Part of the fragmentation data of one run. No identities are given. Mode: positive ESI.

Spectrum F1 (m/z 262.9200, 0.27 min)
82.945 100
80.948 42
203.053 14
161.041 6
98.919 4
96.922 4
135.003 3
143.019 3
165.001 3
85.029 3
204.056 3
116.992 2

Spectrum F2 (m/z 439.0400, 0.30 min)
96.922 100
80.948 15
365.106 11
82.945 8
203.053 7
200.975 4
164.930 4
222.889 4
258.934 3
381.079 3
194.946 2

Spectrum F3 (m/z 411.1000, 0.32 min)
245.050 100
291.056 22
246.053 21
185.029 19
143.019 15
227.041 15
155.019 11
305.072 10
249.045 9
189.024 9
231.035 8
161.030 8
80.948 8
173.030 8
167.019 7
147.014 7
275.061 7
263.060 6
292.058 6
212.968 6
254.979 5
203.039 5
411.097 5
257.050 4
129.003 4
197.029 4
351.079 4
203.054 4
215.040 4
145.035 2
169.986 2

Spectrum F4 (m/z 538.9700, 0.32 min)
365.106 100
80.948 36
360.038 12
239.995 11
203.052 9
366.109 8
359.004 7
251.002 6
197.986 6
353.264 6
217.916 6
387.745 6
80.868 5
104.106 5
82.934 5
71.920 4

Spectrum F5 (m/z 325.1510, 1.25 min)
265.116 100
266.120 18
222.111 11
181.084 3
307.152 3
114.005 2
94.955 2
176.069 2

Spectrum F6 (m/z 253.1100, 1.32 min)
193.084 100
194.087 12
87.044 5
229.038 5

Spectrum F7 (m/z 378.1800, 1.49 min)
181.086 100
199.096 65
182.089 12
200.100 7
121.065 4
85.028 3
93.070 3
166.063 3

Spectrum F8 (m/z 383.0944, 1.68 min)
383.096 100
323.148 34
70.066 21
367.197 17
140.068 17
89.060 14
87.044 14
365.157 14
133.086 13
263.091 12
185.081 12
112.087 11
69.034 11
99.044 11
164.070 10
251.086 10

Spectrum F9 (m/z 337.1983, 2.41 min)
337.198 100
319.189 3
95.049 3
99.044 2
221.079 2
123.081 2
109.065 2
125.096 2
231.102 2
153.091 2
139.075 2
95.085 1
93.070 1
107.085 1
81.070 1
149.096 1
319.152 1
99.080 1
135.080 1
301.178 1
109.101 1
123.042 1
59.050 1
111.080 1
125.060 1
189.112 1
119.085 1
320.189 1
277.104 1
121.065 1
137.096 1
121.101 1
195.100 1
199.097 1
151.039 1
83.049 1

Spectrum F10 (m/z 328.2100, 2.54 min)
99.044 100
127.112 87
123.080 85
125.096 80
183.102 79
107.086 75
155.107 75
95.086 68
275.200 61
189.127 61
109.065 56
71.049 54
81.070 52
293.211 51
93.070 50
328.213 46
59.050 45
85.065 44
121.101 43
291.195 42
211.169 42
137.096 41
193.159 41
97.065 40
149.096 38
109.101 37
119.086 36
105.070 36
111.081 36
135.081 35
95.049 35
127.075 34
99.080 34
153.091 31
147.117 31
125.060 31

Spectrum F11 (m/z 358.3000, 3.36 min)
95.086 100
123.080 94
81.070 93
93.070 82
177.164 81
125.096 78
107.086 71
121.101 68
295.190 67
109.101 65
99.081 62
109.065 58
97.065 57
133.101 56
277.216 54
135.080 54
99.044 51
111.080 50
71.086 50
83.086 48
85.065 47
209.117 47
97.101 46
155.107 46
69.070 44
67.055 43
119.086 43
141.091 42
105.070 42
149.096 42
95.049 40
153.091 40
295.227 39
137.096 39
71.049 39
149.060 39

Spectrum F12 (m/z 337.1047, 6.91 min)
337.105 100
90.977 12
158.964 8
226.951 4
64.978 2
184.889 1
172.087 1
132.987 1
296.152 1

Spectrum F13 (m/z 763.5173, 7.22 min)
101.071 100
59.061 33
60.045 10
102.074 3

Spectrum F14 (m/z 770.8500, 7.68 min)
226.952 100
158.964 57
90.977 51
362.927 15
430.914 6
227.955 3
294.939 3

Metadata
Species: Homo sapiens
Acquired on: Q Exactive
Material: oral cavity swab
Extract: ethanol-water (9:1)
Method: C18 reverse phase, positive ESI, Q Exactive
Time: day 5
